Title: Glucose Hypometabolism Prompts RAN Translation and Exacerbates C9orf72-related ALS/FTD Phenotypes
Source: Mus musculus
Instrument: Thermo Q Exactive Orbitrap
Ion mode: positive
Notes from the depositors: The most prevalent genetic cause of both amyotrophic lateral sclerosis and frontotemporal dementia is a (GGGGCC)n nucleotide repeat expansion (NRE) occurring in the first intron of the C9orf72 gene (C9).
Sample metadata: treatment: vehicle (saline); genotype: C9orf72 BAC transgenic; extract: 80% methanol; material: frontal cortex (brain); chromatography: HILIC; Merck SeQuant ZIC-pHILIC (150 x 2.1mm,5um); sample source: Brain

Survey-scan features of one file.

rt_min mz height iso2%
6.94 118.103 3.1e4 -
6.94 75.100 2.1e4 -
6.96 354.077 9.2e4 -
6.96 217.117 8.3e4 -
6.96 300.119 6.7e4 -
6.96 152.056 5.8e4 -
6.96 114.055 5.8e4 -
6.96 395.042 5.6e4 -
6.96 408.147 5.4e4 -
6.96 112.039 2.5e4 -
6.96 134.027 2.1e4 -
6.98 119.083 3.4e5 -
6.98 140.068 2.9e5 -
6.98 288.190 1.3e5 -
6.98 191.048 1.2e5 -
6.98 177.136 1.1e5 -
6.98 196.096 5.7e4 -
6.98 370.171 4.7e4 -
6.98 182.047 4.6e4 -
6.98 367.055 2.6e4 -
6.98 111.091 2.4e4 -
7.00 372.150 1.9e5 -
7.00 218.138 1.3e5 -
7.00 635.134 1.0e5 -
7.00 137.036 8.4e4 -
7.00 556.140 7.5e4 -
7.00 439.192 7.2e4 -
7.00 342.176 6.1e4 -
7.00 112.112 6.0e4 -
7.00 137.057 5.8e4 -
7.00 386.165 5.7e4 -
7.00 392.103 5.6e4 -
7.00 657.117 4.9e4 -
7.00 153.065 4.9e4 -
7.00 156.042 2.8e4 -
7.00 110.034 2.3e4 -
7.00 133.133 2.1e4 -
7.02 118.080 2.5e5 -
7.02 581.130 1.2e5 -
7.02 160.061 8.2e4 -
7.02 382.145 8.2e4 -
7.02 224.127 7.2e4 -
7.02 119.035 7.1e4 -
7.02 274.142 6.5e4 -
7.02 124.112 5.9e4 -
7.02 176.147 5.8e4 -
7.02 228.231 5.4e4 -
7.02 849.209 5.1e4 -
7.02 422.100 4.8e4 -
7.02 641.139 3.8e4 -
7.02 567.134 2.4e4 -
7.04 195.122 1.7e5 -
7.04 291.052 1.0e5 -
7.04 307.121 7.7e4 -
7.04 250.050 7.0e4 -
7.04 110.060 6.6e4 -
7.04 663.121 5.3e4 -
7.04 209.128 4.2e4 -
7.06 373.060 1.6e5 -
7.06 258.073 1.6e5 -
7.06 502.156 1.5e5 -
7.06 255.144 9.2e4 -
7.06 227.138 7.9e4 -
7.06 461.209 7.2e4 -
7.06 443.150 5.7e4 -
7.06 201.159 5.1e4 -
7.06 373.153 4.4e4 -
7.06 175.107 4.0e4 -
7.06 135.055 3.9e4 -
7.06 221.115 3.9e4 -
7.06 217.106 3.7e4 -
7.06 313.093 2.5e4 -
7.06 616.181 2.3e4 -
7.08 510.179 3.2e5 -
7.08 154.072 6.3e4 -
7.08 311.126 4.9e4 -
7.10 137.041 2.5e5 -
7.10 408.081 1.4e5 -
7.10 278.170 9.9e4 -
7.10 184.096 7.5e4 -
7.10 480.174 7.3e4 -
7.10 164.143 5.9e4 -
7.10 120.065 5.9e4 -
7.10 288.227 5.4e4 -
7.10 577.122 4.1e4 -
7.10 427.076 4.0e4 -
7.10 265.154 3.7e4 -
7.10 453.186 3.6e4 -
7.10 405.198 3.4e4 -
7.10 259.176 3.4e4 -
7.10 106.050 3.4e4 -
7.12 400.181 2.5e5 -
7.12 84.063 2.2e5 -
7.12 175.071 2.1e5 -
7.12 202.107 1.8e5 -
7.12 293.074 1.5e5 -
7.12 132.096 1.1e5 -
7.12 190.107 1.0e5 -
7.12 166.107 9.0e4 -
7.12 194.084 5.6e4 -
